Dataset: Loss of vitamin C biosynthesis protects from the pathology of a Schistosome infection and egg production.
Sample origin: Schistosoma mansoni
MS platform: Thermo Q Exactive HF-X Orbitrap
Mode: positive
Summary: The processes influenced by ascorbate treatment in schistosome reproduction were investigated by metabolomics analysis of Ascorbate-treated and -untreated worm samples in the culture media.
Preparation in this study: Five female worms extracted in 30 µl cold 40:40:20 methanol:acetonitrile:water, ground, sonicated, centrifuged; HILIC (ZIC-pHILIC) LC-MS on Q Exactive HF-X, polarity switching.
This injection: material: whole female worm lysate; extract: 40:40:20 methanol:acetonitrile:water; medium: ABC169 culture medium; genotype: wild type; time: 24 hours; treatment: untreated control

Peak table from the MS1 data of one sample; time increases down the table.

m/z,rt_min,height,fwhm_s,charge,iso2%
745.042,10.33,1.2e5,10,-,-
92.070,10.33,8.2e4,18,-,-
141.065,10.33,7.2e4,21,-,-
749.653,10.33,6.9e4,7,-,-
142.086,10.33,6.4e4,12,-,-
284.221,10.33,6.2e4,14,-,-
348.069,10.33,6.1e4,24,-,-
909.717,10.33,6.0e4,8,-,-
309.125,10.33,5.0e4,15,-,-
744.676,10.35,1.7e5,10,-,-
910.270,10.35,9.7e4,6,-,-
202.107,10.35,8.3e4,48,-,-
819.444,10.35,7.4e4,8,-,-
331.043,10.35,7.0e4,30,-,-
910.156,10.37,6.0e4,14,-,-
72.081,10.37,4.8e4,14,-,-
259.092,10.39,3.6e5,10,-,-
208.981,10.39,2.2e5,10,-,-
160.060,10.39,1.8e5,14,-,-
819.247,10.39,1.5e5,8,-,-
295.102,10.39,1.3e5,119,-,-
194.084,10.39,1.2e5,14,-,-
299.083,10.39,8.4e4,9,-,-
749.735,10.39,7.0e4,15,-,-
212.164,10.39,6.9e4,17,-,-
230.963,10.39,6.4e4,18,-,-
148.096,10.39,6.0e4,8,-,-
175.089,10.39,5.7e4,15,-,-
910.053,10.39,5.4e4,10,-,-
168.068,10.39,5.1e4,14,-,-
277.102,10.41,1.0e6,12,1,-
744.585,10.41,1.4e5,15,-,-
212.039,10.41,1.2e5,14,-,-
744.491,10.41,1.1e5,22,-,-
170.128,10.41,1.0e5,29,-,-
239.148,10.41,6.9e4,35,-,-
328.930,10.41,5.4e4,10,-,-
137.070,10.41,4.7e4,5,-,-
187.000,10.43,2.4e5,10,-,-
212.088,10.43,1.2e5,7,-,-
370.294,10.43,8.0e4,13,-,-
627.937,10.43,6.2e4,15,-,-
140.994,10.43,6.1e4,13,-,-
85.028,10.43,5.8e4,23,-,-
132.076,10.43,5.6e4,22,-,-
252.976,10.43,5.3e4,8,-,-
518.758,10.43,5.1e4,9,-,-
142.938,10.45,6.7e5,14,-,-
149.023,10.45,5.6e5,212,-,-
158.912,10.45,4.3e5,16,-,-
262.887,10.45,3.7e5,13,-,-
212.099,10.45,3.1e5,12,-,-
398.809,10.45,1.4e5,13,-,-
294.834,10.45,1.3e5,14,-,-
257.931,10.45,1.1e5,10,-,-
382.835,10.45,1.1e5,10,-,-
265.130,10.45,8.0e4,61,-,-
257.149,10.45,6.0e4,20,-,-
273.905,10.45,5.5e4,6,-,-
534.732,10.45,5.5e4,6,-,-
278.861,10.47,4.0e5,15,-,-
212.101,10.47,2.3e5,21,-,-
212.102,10.47,2.1e5,12,-,-
183.965,10.47,1.3e5,16,-,-
819.342,10.47,6.5e4,7,-,-
123.080,10.47,4.7e4,23,-,-
212.038,10.49,1.3e5,32,-,-
744.861,10.49,6.2e4,23,-,-
212.076,10.49,4.8e4,17,-,-
263.086,10.51,4.2e5,9,-,-
174.886,10.51,1.3e5,17,-,-
869.203,10.51,9.9e4,8,-,-
414.783,10.51,9.7e4,12,-,-
212.104,10.51,8.0e4,12,-,-
285.068,10.51,6.5e4,17,-,-
132.121,10.51,4.7e4,23,-,-
294.100,10.52,2.6e5,14,-,-
245.076,10.52,1.1e5,9,-,-
200.127,10.52,5.9e4,14,-,-
154.044,10.52,5.8e4,12,-,-
150.112,10.52,5.3e4,22,-,-
300.842,10.52,4.9e4,16,-,-
606.082,10.54,2.8e5,13,1,-
150.057,10.54,9.5e4,13,-,-
628.064,10.54,8.1e4,13,-,-
322.076,10.54,5.5e4,17,-,-
923.587,10.54,4.6e4,9,-,-
315.079,10.56,3.0e5,5,-,-
180.894,10.56,1.7e5,7,-,-
164.920,10.56,1.7e5,22,-,-
249.071,10.56,1.4e5,9,-,-
744.769,10.56,1.0e5,10,-,-
909.937,10.56,8.9e4,48,-,-
121.064,10.56,6.8e4,18,-,-
744.948,10.56,6.7e4,13,-,-
105.074,10.56,6.0e4,18,-,-
151.096,10.56,6.0e4,21,-,-
148.039,10.56,5.6e4,18,-,-
206.066,10.56,5.0e4,8,-,-
217.081,10.56,4.9e4,12,-,-
271.053,10.56,4.8e4,6,-,-
156.113,10.58,8.9e4,31,-,-
87.055,10.58,5.0e4,10,-,-
128.107,10.58,4.8e4,27,-,-
228.231,10.60,6.7e4,69,-,-
199.039,10.60,4.6e4,13,-,-
171.149,10.62,1.5e6,294,-,-
382.043,10.62,5.5e4,38,-,-
297.081,10.62,5.2e4,54,-,-
78.956,10.64,1.4e5,16,-,-
819.144,10.64,9.9e4,30,-,-
156.040,10.64,8.0e4,29,-,-
141.065,10.64,5.7e4,8,-,-
198.096,10.64,5.2e4,13,-,-
447.115,10.66,1.9e5,179,-,-
156.080,10.66,1.5e5,31,-,-
375.936,10.66,7.2e4,6,-,-
910.159,10.66,6.1e4,7,-,-
144.927,10.68,2.3e5,18,-,-
156.079,10.68,1.4e5,23,-,-
111.074,10.68,1.2e5,20,-,-
142.948,10.68,6.9e4,8,-,-
173.092,10.68,5.7e4,43,-,-
169.097,10.68,5.5e4,22,-,-
910.274,10.68,5.2e4,9,-,-
80.948,10.68,4.5e4,6,-,-
320.994,10.70,8.2e4,7,-,-
749.738,10.70,6.7e4,9,-,-
156.041,10.70,6.2e4,18,-,-
309.164,10.70,4.9e4,8,-,-
113.090,10.70,4.9e4,29,-,-
299.013,10.72,2.5e5,12,-,-
128.953,10.72,2.4e5,18,-,-
336.969,10.72,9.7e4,15,-,-
818.741,10.72,6.4e4,10,-,-
772.271,10.72,6.2e4,14,-,-
128.081,10.72,5.8e4,24,-,-
170.096,10.72,5.4e4,33,-,-
448.116,10.72,5.1e4,23,-,-
388.126,10.72,4.9e4,16,-,-
314.145,10.72,4.5e4,10,-,-
88.076,10.74,2.5e6,5,-,-
239.105,10.74,1.6e6,5,-,-
104.107,10.74,1.5e6,5,-,-
258.109,10.74,3.6e5,6,-,-
277.031,10.74,1.9e5,12,-,-
117.102,10.74,1.7e5,21,-,-
93.044,10.74,1.6e5,6,-,-
225.392,10.74,1.0e5,8,-,-
330.072,10.74,8.9e4,22,-,-
140.010,10.74,8.0e4,5,-,-
503.967,10.74,7.2e4,13,-,-
105.070,10.74,5.1e4,8,-,-
899.685,10.74,4.9e4,15,-,-
259.020,10.76,8.7e5,10,1,-
98.984,10.76,2.4e5,12,-,-
195.112,10.76,1.5e5,30,-,-
481.985,10.76,1.2e5,13,-,-
314.986,10.76,8.7e4,13,-,-
402.985,10.76,6.6e4,9,-,-
213.123,10.76,6.3e4,12,-,-
699.253,10.76,5.3e4,43,-,-
466.011,10.77,4.1e5,13,1,-
124.087,10.77,2.9e5,61,-,-
152.056,10.77,2.2e5,10,-,-
487.994,10.77,1.4e5,13,-,-
126.102,10.77,9.6e4,39,-,-
294.057,10.77,8.6e4,12,-,-
121.064,10.77,7.8e4,25,-,-
320.995,10.77,7.8e4,6,-,-
252.143,10.77,7.7e4,33,-,-
75.100,10.77,5.6e4,40,-,-
298.943,10.77,5.4e4,13,-,-
88.076,10.79,2.4e6,13,-,-
107.060,10.79,1.0e5,30,-,-
157.073,10.79,9.3e4,29,-,-
164.091,10.79,7.5e4,13,-,-
85.028,10.79,7.2e4,16,-,-
155.081,10.79,6.7e4,40,-,-
331.043,10.79,5.3e4,15,-,-
529.983,10.79,4.6e4,16,-,-
137.070,10.81,5.7e4,17,-,-
151.096,10.81,5.3e4,12,-,-
313.175,10.81,5.2e4,13,-,-
158.153,10.81,4.7e4,17,-,-
547.969,10.85,4.4e5,10,1,17
506.943,10.85,2.3e5,12,1,-
563.947,10.85,7.8e4,8,-,-
985.096,10.85,6.0e4,10,-,-
141.065,10.85,6.0e4,10,-,-
322.077,10.85,5.5e4,12,-,-
484.974,10.87,1.7e6,10,1,-
506.956,10.87,3.0e5,14,-,-
109.028,10.87,9.8e4,9,-,-
149.070,10.87,9.3e4,49,-,-
97.028,10.87,9.1e4,13,-,-
255.157,10.87,7.3e4,27,-,-
202.180,10.87,6.8e4,6,-,-
194.081,10.87,6.4e4,27,-,-
528.924,10.87,6.2e4,12,-,-
544.912,10.87,6.1e4,9,-,-
109.101,10.87,6.0e4,14,-,-
779.614,10.87,5.9e4,9,-,-
156.081,10.89,8.3e4,17,-,-
167.048,10.89,8.0e4,24,-,-
183.061,10.89,7.8e4,22,-,-
175.118,10.89,7.4e4,17,-,-
403.178,10.89,5.6e4,44,-,-
139.050,10.89,4.6e4,7,-,-
502.000,10.91,4.2e5,12,-,-
528.937,10.91,1.1e5,9,-,-
370.294,10.91,8.0e4,25,-,-
779.517,10.91,7.3e4,7,-,-
213.123,10.91,7.2e4,20,-,-
817.986,10.91,6.2e4,37,-,-
284.221,10.91,5.6e4,9,-,-
234.076,10.93,5.8e5,52,-,-
212.100,10.93,1.2e5,32,-,-
522.929,10.93,1.1e5,10,-,-
714.724,10.93,7.2e4,15,-,-
127.050,10.93,6.6e4,23,-,-
817.895,10.95,9.5e4,36,-,-
429.011,10.95,6.3e4,6,-,-
214.098,10.95,5.5e4,15,-,-
147.084,10.95,5.0e4,10,-,-
190.107,10.95,4.5e4,13,-,-
252.971,10.97,2.9e5,16,-,-
923.461,10.97,9.5e4,8,-,-
405.198,10.97,7.4e4,40,-,-
108.044,10.97,7.2e4,36,-,-
215.015,10.99,5.8e5,9,-,-
236.997,10.99,4.8e5,13,-,-
297.056,10.99,1.4e5,14,-,-
199.038,10.99,1.1e5,18,-,-
222.054,10.99,1.0e5,27,-,-
869.083,10.99,1.0e5,12,-,-
258.979,10.99,9.5e4,10,-,-
256.029,10.99,9.3e4,13,-,-
206.077,10.99,8.9e4,27,-,-
230.989,10.99,8.5e4,6,-,-
297.005,10.99,7.8e4,14,-,-
186.075,10.99,7.3e4,58,-,-
310.008,10.99,7.0e4,9,-,-
166.051,10.99,5.5e4,22,-,-
483.990,11.01,5.0e5,13,1,-
316.050,11.01,1.6e5,13,-,-
275.023,11.01,1.5e5,12,-,-
505.959,11.01,1.2e5,10,-,-
118.065,11.01,8.1e4,15,-,-
899.480,11.01,7.1e4,7,-,-
81.070,11.01,6.6e4,87,-,-
173.092,11.01,5.2e4,9,-,-
257.148,11.01,4.7e4,16,-,-
356.944,11.01,4.6e4,8,-,-
243.026,11.02,1.5e5,10,-,-
213.159,11.02,1.1e5,16,-,-
298.186,11.02,8.7e4,21,-,-
116.094,11.02,7.2e4,18,-,-
391.282,11.02,6.0e4,22,-,-
133.126,11.02,5.0e4,15,-,-
235.080,11.02,4.9e4,16,-,-
70.065,11.04,7.0e5,25,-,-
274.953,11.04,1.1e5,13,-,-
172.116,11.06,8.1e4,10,-,-
115.086,11.08,7.8e5,18,-,-
746.095,11.10,1.3e5,13,-,-
984.891,11.10,6.5e4,8,-,-
193.001,11.10,5.8e4,14,-,-
132.121,11.10,5.3e4,61,-,-
330.072,11.10,4.7e4,14,-,-
779.880,11.12,6.5e4,5,-,-
202.179,11.12,6.0e4,38,-,-
779.607,11.14,8.7e4,28,-,-
83.049,11.14,6.5e4,13,-,-
239.148,11.14,6.3e4,12,-,-
94.045,11.14,5.4e4,24,-,-
952.520,11.14,4.8e4,8,-,-
322.076,11.14,4.6e4,28,-,-
127.039,11.16,1.0e5,10,-,-
373.097,11.16,8.0e4,34,-,-
108.044,11.16,6.8e4,14,-,-
281.967,11.16,6.5e4,14,-,-
264.011,11.16,5.6e4,29,-,-
314.145,11.16,5.2e4,17,-,-
225.015,11.16,5.0e4,7,-,-
187.037,11.16,5.0e4,14,-,-
169.097,11.16,4.7e4,23,-,-
341.002,11.20,1.5e5,24,-,-
430.087,11.20,1.3e5,15,-,-
406.947,11.20,1.2e5,9,-,-
362.984,11.20,1.1e5,16,-,-
714.472,11.20,6.5e4,10,3,-
313.174,11.20,5.9e4,8,-,-
275.977,11.20,5.6e4,30,-,-
188.092,11.20,5.6e4,14,-,-
322.991,11.22,2.0e5,12,-,-
70.066,11.22,1.5e5,31,-,-
156.080,11.22,1.1e5,29,-,-
156.041,11.22,4.7e4,7,-,-
384.966,11.24,1.5e5,15,-,-
227.060,11.24,1.3e5,45,-,-
477.180,11.24,9.1e4,8,-,-
400.939,11.24,9.0e4,16,-,-
422.921,11.24,7.2e4,12,-,-
999.203,11.24,6.5e4,12,-,-
109.101,11.24,5.3e4,53,-,-
240.011,11.24,4.7e4,20,-,-
144.023,11.24,4.6e4,12,-,-
82.052,11.26,4.9e4,13,-,-
448.115,11.26,4.7e4,21,-,-
74.060,11.28,6.4e4,16,-,-
94.929,11.28,5.9e4,46,-,-
779.697,11.28,5.8e4,7,-,-
116.073,11.31,5.9e4,10,-,-
118.065,11.37,7.1e4,27,-,-
87.044,11.39,5.4e4,12,-,-
487.211,11.41,6.1e5,16,-,-
509.193,11.41,8.6e4,14,-,-
433.329,11.43,4.9e4,14,-,-
88.076,11.45,2.1e6,19,-,-
175.118,11.45,5.1e4,20,-,-
360.218,11.45,4.6e4,19,-,-
488.215,11.47,1.2e5,21,-,-
923.535,11.47,8.5e4,13,-,-
189.134,11.47,7.5e4,20,-,-
699.253,11.47,5.3e4,6,-,-
354.283,11.47,5.2e4,20,-,-
194.153,11.47,5.1e4,14,-,-
212.100,11.49,8.6e4,29,-,-
116.073,11.49,7.3e4,17,-,-
88.039,11.49,5.8e4,50,-,-
157.073,11.49,5.6e4,10,-,-
923.275,11.49,4.9e4,9,-,-
561.953,11.51,1.1e5,13,-,-
74.060,11.51,9.1e4,10,-,-
212.089,11.51,6.6e4,8,-,-
165.054,11.51,6.0e4,38,-,-
297.081,11.51,5.6e4,19,-,-
161.128,11.53,1.7e5,21,-,-
155.154,11.53,5.8e4,25,-,-
228.231,11.53,5.7e4,53,-,-
194.084,11.53,5.6e4,12,-,-
602.969,11.53,5.1e4,10,-,-
206.077,11.53,4.8e4,10,-,-
103.086,11.53,4.6e4,31,-,-
166.051,11.53,4.5e4,23,-,-
545.965,11.55,3.1e5,13,1,22
563.976,11.55,3.0e5,12,-,-
199.038,11.55,7.7e4,10,-,-
315.079,11.55,7.6e4,8,-,-
583.934,11.55,7.5e4,10,-,-
222.054,11.55,6.7e4,27,-,-
545.978,11.57,4.5e5,13,-,-
586.991,11.57,4.1e5,13,1,14
152.056,11.57,1.2e5,16,-,-
567.946,11.57,1.1e5,14,-,-
583.921,11.57,9.9e4,8,-,-
585.957,11.57,9.0e4,14,-,-
102.034,11.57,7.8e4,7,-,-
687.906,11.57,6.6e4,10,-,-
205.097,11.57,6.4e4,43,-,-
118.110,11.57,6.3e4,16,-,-
161.091,11.57,5.8e4,10,-,-
136.086,11.57,5.3e4,31,-,-
333.167,11.57,4.7e4,17,-,-
420.317,11.57,4.5e4,7,-,-
82.052,11.57,4.5e4,29,-,-
567.960,11.58,1.4e5,12,-,-
665.924,11.58,5.6e4,12,-,-
194.081,11.58,4.8e4,26,-,-
94.045,11.58,4.6e4,17,-,-
190.107,11.58,4.5e4,25,-,-
561.941,11.60,6.7e4,12,-,-
817.809,11.60,6.6e4,27,-,-
643.942,11.60,5.5e4,10,-,-
239.148,11.60,5.1e4,20,-,-
183.061,11.62,6.4e4,28,-,-
88.076,11.64,2.2e6,12,-,-
85.028,11.64,5.4e4,29,-,-
246.133,11.64,5.3e4,31,-,-
156.065,11.64,4.5e4,29,-,-
179.063,11.64,4.5e4,16,-,-
147.084,11.66,7.9e4,28,-,-
138.066,11.66,5.0e4,9,-,-
445.118,11.68,9.0e5,178,-,-
325.159,11.68,1.3e5,14,-,-
137.045,11.68,6.2e4,42,-,-
351.936,11.68,6.2e4,24,-,-
144.023,11.68,6.0e4,12,-,-
193.001,11.68,5.7e4,24,-,-
465.142,11.68,5.7e4,24,-,-
142.086,11.68,5.3e4,19,-,-
448.115,11.68,5.2e4,10,-,-
252.143,11.70,5.7e4,35,-,-
193.133,11.72,5.5e4,30,-,-
119.089,11.74,8.7e5,5,-,-
104.107,11.74,6.9e5,5,-,-
239.105,11.74,6.0e5,5,-,-
118.062,11.74,1.7e5,8,-,-
369.121,11.74,1.4e5,28,-,-
